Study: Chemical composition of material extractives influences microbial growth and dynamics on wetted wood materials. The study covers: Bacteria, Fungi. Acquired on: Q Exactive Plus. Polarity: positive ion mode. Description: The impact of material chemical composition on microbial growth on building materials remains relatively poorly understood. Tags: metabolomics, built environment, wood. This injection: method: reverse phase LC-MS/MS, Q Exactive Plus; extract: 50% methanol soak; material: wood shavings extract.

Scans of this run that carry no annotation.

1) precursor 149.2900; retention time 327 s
73.0647 [100]
59.0493 [47]
121.0282 [33]
132.0034 [31]
130.9663 [20]
89.9399 [12]
105.0330 [11]
122.0189 [10]
104.0083 [9]
84.9594 [7]
113.9636 [7]
107.0070 [6]
113.9403 [4]
131.0488 [3]
65.0386 [3]

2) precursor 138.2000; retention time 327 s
111.0439 [100]
93.0333 [62]
65.0386 [44]

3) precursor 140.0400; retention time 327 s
111.0438 [100]
93.0333 [48]
65.0386 [39]
112.0471 [16]
94.0366 [7]
98.9611 [6]
140.0421 [5]
66.0419 [4]

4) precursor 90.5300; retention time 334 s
56.9648 [100]
72.9369 [28]
86.9779 [27]
65.0385 [19]
83.9091 [17]
81.0039 [17]
74.9871 [12]
64.0546 [12]
69.0602 [12]
66.8827 [12]

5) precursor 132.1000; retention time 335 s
72.9370 [100]
113.9634 [72]
115.9638 [16]
88.0041 [12]
117.9593 [11]
75.0259 [10]
73.0646 [9]
90.9475 [8]
87.0438 [4]
78.9987 [4]
79.9965 [3]
105.0698 [3]

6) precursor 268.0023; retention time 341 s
195.1012 [100]
177.0899 [48]
98.9839 [23]
192.9950 [9]
145.9467 [7]
123.0437 [6]
167.8547 [6]

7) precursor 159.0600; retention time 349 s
113.9635 [100]
127.0387 [70]
99.0439 [53]
97.9686 [21]
72.9370 [21]
128.9505 [15]
118.0317 [14]
141.9584 [14]
75.0259 [7]
56.9424 [7]
92.0523 [6]
55.9346 [6]
117.9344 [4]
128.0423 [4]
135.9453 [3]
117.9593 [3]
127.9791 [3]
89.9397 [3]
70.9579 [3]
96.9611 [3]
90.9474 [3]

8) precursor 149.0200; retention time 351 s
149.0231 [100]
73.0647 [40]
59.0493 [20]
121.0283 [13]
130.9664 [12]
132.0035 [11]
89.9399 [9]
104.0086 [5]
122.0188 [4]
105.0333 [4]
84.9592 [3]
112.9556 [3]
113.9402 [3]
72.9369 [3]
130.0077 [2]
113.9634 [1]
87.0439 [1]
65.0385 [1]

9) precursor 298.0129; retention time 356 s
123.0439 [100]
181.0855 [40]
223.0048 [35]
224.9854 [16]
233.0443 [8]
123.0080 [8]
266.9965 [7]
121.0645 [7]
147.0445 [7]
215.0340 [6]
205.0500 [6]
124.0476 [5]
271.0244 [4]
209.9527 [4]
160.8039 [4]
192.0237 [4]

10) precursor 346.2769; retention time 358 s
75.0259 [100]
286.2177 [67]
117.0729 [15]
304.2304 [15]
293.6826 [10]
344.2670 [9]
250.2568 [9]
189.0287 [8]
240.9153 [8]
184.0894 [7]
166.0801 [6]
141.0719 [6]
93.0367 [6]
65.0676 [5]

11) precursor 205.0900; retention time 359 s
149.0233 [100]
145.9298 [76]
163.9400 [75]
128.9506 [52]
105.9347 [20]
135.9452 [15]
57.0700 [14]
70.9579 [7]
73.9448 [7]
141.9589 [7]
117.9343 [6]
55.9345 [6]
96.9609 [5]
113.9636 [5]
150.0265 [5]
118.9427 [4]
187.0608 [4]
186.9548 [3]
151.0440 [3]
154.8246 [3]

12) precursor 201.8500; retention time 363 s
183.0906 [100]
137.0359 [63]
128.0303 [25]
137.9633 [18]
146.0420 [15]
128.9503 [15]
159.9461 [12]
141.9582 [12]
184.2080 [11]
108.9934 [9]
100.9631 [8]

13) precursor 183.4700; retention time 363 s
113.9633 [100]
141.9581 [53]
97.9684 [33]
72.9369 [19]
115.1490 [8]
153.0546 [7]
165.0548 [6]
137.1522 [5]
56.9423 [4]
105.0706 [3]
104.0328 [3]
96.1094 [3]
97.0310 [3]
98.9197 [3]
106.1233 [3]

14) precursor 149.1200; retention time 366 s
73.0647 [100]
59.0493 [52]
121.0286 [48]
132.0034 [39]
130.9661 [31]
89.9396 [24]
143.8671 [12]
143.8570 [10]
138.9620 [8]
122.0189 [7]
129.8925 [6]
105.0332 [6]
116.0169 [6]
106.8885 [6]
84.9596 [5]
135.8332 [5]
104.0084 [5]

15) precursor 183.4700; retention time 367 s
113.9636 [100]
141.9585 [48]
97.9687 [34]
72.9371 [20]
56.9425 [6]
165.0542 [5]
98.9838 [4]
153.0544 [4]
114.9657 [3]
127.9793 [3]

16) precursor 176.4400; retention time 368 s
149.0231 [100]
128.9505 [48]
117.9346 [13]
96.9607 [9]
135.9451 [9]
70.9578 [8]
158.9612 [7]
107.9501 [5]
55.9346 [5]
89.9397 [4]
88.9682 [3]

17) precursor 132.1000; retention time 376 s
72.9370 [100]
113.9634 [71]
115.9639 [25]
88.0040 [17]
117.9593 [12]
75.0260 [12]
73.0645 [10]
78.9987 [8]
89.0016 [7]
90.9472 [7]
87.0437 [7]
105.0693 [3]

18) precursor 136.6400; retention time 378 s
72.9369 [100]
90.9475 [53]
118.9425 [51]
56.9424 [43]
74.9525 [39]
132.9895 [38]
74.0680 [37]
118.0314 [33]
75.0259 [29]
95.0853 [28]
73.0646 [27]
92.0526 [21]
123.1481 [18]
118.0063 [17]
125.8418 [16]
100.9315 [16]
132.0947 [16]
90.0626 [14]

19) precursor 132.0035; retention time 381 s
72.9371 [100]
113.9636 [75]
115.9639 [26]
88.0042 [16]
117.9593 [13]
75.0260 [11]
78.9988 [9]
87.0438 [8]
73.0645 [6]
89.0016 [6]
90.9474 [6]

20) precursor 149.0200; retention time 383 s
149.0230 [100]
73.0647 [41]
59.0493 [21]
121.0281 [14]
132.0034 [11]
130.9660 [11]
89.9395 [9]
135.8357 [8]
129.8889 [4]
104.0083 [4]
122.0190 [4]

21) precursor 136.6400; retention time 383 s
72.9370 [100]
90.9474 [52]
74.0679 [49]
118.0314 [48]
118.9426 [38]
56.9424 [35]
74.9525 [35]
73.0646 [32]
106.8439 [26]
120.9758 [21]
110.1336 [21]
92.0525 [20]
90.0629 [17]
81.0698 [16]
95.9572 [16]
90.1129 [15]
75.0258 [14]
85.1086 [13]

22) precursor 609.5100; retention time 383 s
601.1100 [100]
547.7246 [97]
594.0209 [90]
541.5532 [62]
573.4901 [57]
517.8897 [54]
428.4371 [53]
583.6364 [53]
446.1858 [52]
506.6014 [52]
553.9576 [52]
523.6636 [50]
566.8788 [50]

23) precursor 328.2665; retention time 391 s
98.9841 [100]
123.0439 [67]
75.0260 [24]
274.0869 [8]
324.2629 [6]
317.0118 [6]
143.0737 [5]
86.0994 [5]
91.9030 [5]
66.9597 [5]
84.9548 [5]

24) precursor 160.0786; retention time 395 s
113.9635 [100]
118.0317 [22]
97.9686 [21]
72.9371 [21]
75.0260 [12]
92.0524 [12]
141.9584 [10]
56.9425 [8]
133.0645 [6]
136.0423 [4]
128.9506 [4]
127.9793 [3]

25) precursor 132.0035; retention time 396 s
72.9371 [100]
113.9636 [69]
115.9639 [20]
75.0259 [14]
88.0041 [13]
78.9990 [9]
73.0646 [9]
117.9597 [9]
87.0439 [7]
89.0018 [7]
90.9477 [7]

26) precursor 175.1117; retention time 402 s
149.0232 [100]
128.9506 [39]
117.9346 [10]
150.0267 [9]
96.9609 [8]
70.9579 [7]
135.9452 [7]
113.9635 [7]
55.9347 [6]
107.9502 [6]
158.9615 [4]
89.9400 [4]
75.0258 [3]
72.9369 [3]
141.9586 [3]
118.0315 [3]

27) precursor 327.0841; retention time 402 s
98.9842 [100]
175.0390 [34]
123.0439 [13]
233.0361 [11]

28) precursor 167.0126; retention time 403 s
84.9596 [100]
149.0592 [19]
113.9636 [14]
105.9628 [6]
111.0204 [5]
73.0647 [4]
125.9863 [4]
149.0228 [4]
124.9565 [3]
149.9520 [3]
126.9723 [3]

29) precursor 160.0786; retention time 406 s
113.9636 [100]
118.0317 [28]
97.9686 [21]
72.9370 [20]
75.0260 [18]
92.0526 [15]
141.9584 [12]
133.0646 [9]
56.9424 [9]
136.0424 [5]
128.9505 [5]
127.9790 [4]
90.9476 [3]

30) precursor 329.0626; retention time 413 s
98.9841 [100]
75.0259 [26]
149.0231 [10]
91.0537 [6]
166.9900 [6]
164.9676 [6]
104.9513 [6]

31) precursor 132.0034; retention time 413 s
72.9370 [100]
113.9635 [71]
115.9640 [32]
88.0041 [21]
117.9593 [17]
75.0260 [16]
78.9988 [16]
73.0646 [10]
90.9475 [8]
79.9965 [7]
87.0441 [4]
89.0016 [3]

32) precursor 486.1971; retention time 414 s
331.1166 [100]
332.1230 [19]
167.0702 [18]
123.0440 [14]
147.0441 [5]
165.0549 [4]

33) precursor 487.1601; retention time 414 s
331.1160 [100]
332.1214 [41]
137.0592 [40]
123.0439 [32]
147.0436 [31]
167.0699 [18]
163.0382 [18]
165.0544 [16]
179.0699 [14]
139.0388 [9]
299.0904 [7]
193.0478 [5]
183.0653 [5]
388.0827 [4]
119.0487 [4]
333.0098 [4]
162.9902 [4]

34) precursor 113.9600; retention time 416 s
72.9369 [100]
69.0697 [82]
79.0540 [79]
104.1424 [70]
96.0804 [55]
102.1095 [51]
100.1349 [47]
97.0645 [46]
101.1112 [40]
91.9190 [37]
79.9636 [31]

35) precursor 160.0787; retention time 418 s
113.9635 [100]
118.0317 [38]
75.0260 [23]
72.9370 [22]
97.9687 [20]
92.0525 [19]
141.9585 [11]
133.0647 [10]
56.9424 [7]
136.0425 [6]
127.9793 [5]
74.0420 [5]
128.9506 [4]
106.0176 [4]
117.0719 [3]

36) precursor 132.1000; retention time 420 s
72.9371 [100]
113.9636 [66]
115.9640 [31]
88.0041 [22]
117.9596 [12]
75.0260 [12]
73.0648 [12]
78.9988 [11]
90.9476 [8]
89.0018 [7]
87.0439 [4]
105.0700 [3]

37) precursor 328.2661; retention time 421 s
98.9840 [100]
75.0259 [35]
137.0599 [22]
191.8548 [6]
246.0681 [6]
233.8978 [6]
167.0702 [6]
110.0234 [6]
116.0725 [5]
188.1224 [5]
63.9475 [5]
64.9961 [4]

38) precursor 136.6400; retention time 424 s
133.9995 [100]
122.0361 [60]
131.0293 [60]
133.9885 [30]
128.1665 [28]
74.0678 [28]
124.0443 [28]
72.9369 [26]
113.9687 [25]
118.0315 [24]
131.0396 [23]
103.0132 [23]
99.0712 [21]
105.0729 [21]
102.0058 [21]

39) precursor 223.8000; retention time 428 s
149.0232 [100]
177.0544 [13]
141.9583 [12]
150.0263 [10]
113.9636 [8]
73.0646 [5]
97.9683 [3]
178.0569 [3]

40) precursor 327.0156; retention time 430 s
98.9841 [100]
179.0702 [48]
123.0440 [12]
238.9643 [12]
269.0097 [10]
233.0366 [10]
299.0232 [8]
245.0804 [8]
235.9425 [8]
73.8892 [5]

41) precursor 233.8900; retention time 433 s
217.1067 [100]
173.0807 [32]
155.0701 [25]
111.0437 [6]
193.0129 [6]
83.0489 [5]
199.0968 [5]
189.0209 [4]
119.9067 [3]
92.0494 [3]

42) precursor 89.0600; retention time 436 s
61.0284 [100]
72.0442 [75]
70.0651 [67]
56.9652 [39]
89.0596 [34]
79.0071 [33]

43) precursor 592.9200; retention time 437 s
123.0440 [100]
301.0342 [73]
143.0338 [66]
273.0392 [58]
177.0181 [44]
289.0341 [43]
291.0496 [41]
423.0708 [40]
255.0287 [25]
261.0392 [25]
319.0441 [24]
313.0333 [20]
285.0394 [16]
283.0240 [16]
425.0853 [13]
395.0758 [13]
303.0508 [12]
271.0253 [12]
139.0387 [11]
249.0386 [11]
271.0569 [9]
405.0581 [8]

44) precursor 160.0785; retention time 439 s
113.9635 [100]
118.0317 [62]
75.0260 [41]
92.0525 [34]
97.9686 [28]
72.9370 [24]
133.0645 [19]
141.9582 [13]
136.0424 [11]
74.0419 [8]
56.9424 [5]

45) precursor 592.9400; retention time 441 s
123.0439 [100]
143.0336 [52]
177.0177 [34]
301.0319 [33]
273.0378 [30]
255.0298 [23]
289.0345 [21]
291.0505 [17]
139.0389 [14]
249.0392 [8]
573.5427 [8]
313.0334 [7]
283.0251 [7]
560.4434 [7]
587.1057 [7]
261.0398 [7]
501.1524 [7]
490.4386 [7]
523.6546 [6]
111.9314 [6]
127.1163 [5]
535.4833 [5]

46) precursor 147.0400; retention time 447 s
147.0438 [100]
119.0491 [38]
105.9537 [36]
91.0541 [15]
123.9642 [14]
100.0754 [11]
64.9271 [5]
101.0595 [3]
83.0484 [3]
78.0494 [3]
59.9804 [2]
73.0645 [2]

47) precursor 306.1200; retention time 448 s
289.7807 [100]
251.0456 [58]
258.9551 [54]
267.2439 [52]
236.2769 [47]
123.0441 [47]
275.9376 [46]

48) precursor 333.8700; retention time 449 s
329.2845 [100]
297.0598 [88]
265.0910 [77]
252.9446 [64]
332.2238 [59]
326.4055 [59]
317.9849 [56]

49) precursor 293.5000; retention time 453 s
139.0387 [100]
141.0436 [74]
140.0420 [70]
123.0437 [52]
124.0476 [30]
125.0492 [24]
147.0441 [17]
148.0467 [13]
209.0709 [8]
135.9046 [8]
132.8814 [8]
167.0599 [7]
157.0492 [7]
149.0497 [7]
165.0551 [7]
166.0584 [7]
136.8746 [7]
135.9151 [6]
137.8422 [6]
127.1224 [5]
219.7933 [4]
137.8512 [4]

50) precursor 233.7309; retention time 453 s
217.1072 [100]
173.0809 [62]
155.0704 [27]
111.0438 [18]
227.2410 [13]
191.1185 [11]
154.1427 [11]
163.0787 [9]
104.1128 [7]
91.0467 [7]

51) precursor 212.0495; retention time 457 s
193.0496 [100]
125.0961 [53]
165.0548 [41]
187.9451 [16]
194.0527 [16]
151.0390 [13]
105.0335 [10]
149.0595 [10]
148.9899 [9]

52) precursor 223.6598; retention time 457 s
149.0231 [100]
150.0265 [11]
177.0541 [10]
73.0647 [9]
141.9587 [5]
113.9635 [4]

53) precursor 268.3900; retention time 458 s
195.1022 [100]
177.0916 [37]
159.1924 [22]
148.9397 [20]
192.8827 [17]
170.1123 [17]
228.8461 [16]

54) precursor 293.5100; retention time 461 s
139.0388 [100]
141.0435 [88]
140.0421 [69]
123.0439 [64]
157.0493 [41]
124.0473 [36]
125.0488 [30]
147.0437 [19]
148.0468 [15]
209.0704 [14]
165.0545 [13]
166.0580 [11]
149.0498 [11]
167.0595 [11]
208.0690 [10]
129.0179 [5]
115.0388 [4]

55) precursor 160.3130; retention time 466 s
118.0317 [100]
113.9635 [85]
75.0260 [63]
92.0525 [49]
119.0853 [44]
133.0645 [28]
72.9370 [22]
97.9687 [18]
136.0424 [15]
141.9585 [13]
74.0419 [11]
101.0593 [5]
56.9422 [5]
117.0699 [3]

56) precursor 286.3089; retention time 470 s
197.0442 [100]
167.0702 [52]
107.0489 [25]
163.0755 [22]
195.1014 [8]
125.0593 [6]
82.9537 [5]
123.0442 [5]
56.9171 [4]
51.0662 [4]

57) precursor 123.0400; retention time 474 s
95.0489 [100]
123.0436 [44]
95.9529 [24]
96.8744 [19]
70.0125 [17]
61.0074 [14]
89.8699 [7]
95.9596 [7]
96.0518 [6]
79.0177 [4]
56.9648 [4]
77.0383 [4]
119.1615 [3]

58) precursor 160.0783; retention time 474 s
113.9636 [100]
118.0316 [80]
75.0260 [50]
92.0525 [46]
97.9687 [21]
133.0647 [19]
72.9370 [17]
136.0423 [16]
141.9583 [9]
74.0418 [5]
117.0699 [5]
56.9423 [4]
93.0366 [4]
119.0853 [4]
117.9593 [4]

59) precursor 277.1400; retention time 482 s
157.0494 [100]
115.0388 [31]
129.0181 [24]
133.0494 [7]
139.0024 [4]
158.0529 [3]
111.0070 [3]

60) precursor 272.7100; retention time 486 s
123.0439 [100]
267.7467 [21]
161.0921 [14]
116.0016 [14]
95.9081 [10]
50.9390 [6]

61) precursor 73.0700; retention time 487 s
55.0543 [100]
64.5223 [52]
69.1962 [50]
60.3888 [48]
68.7362 [48]
71.0461 [47]

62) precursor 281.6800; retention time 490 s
275.9322 [100]
267.2303 [85]
254.9536 [83]
251.0414 [75]

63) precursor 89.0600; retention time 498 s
72.0444 [100]
61.0284 [66]
70.0649 [60]
89.0594 [30]
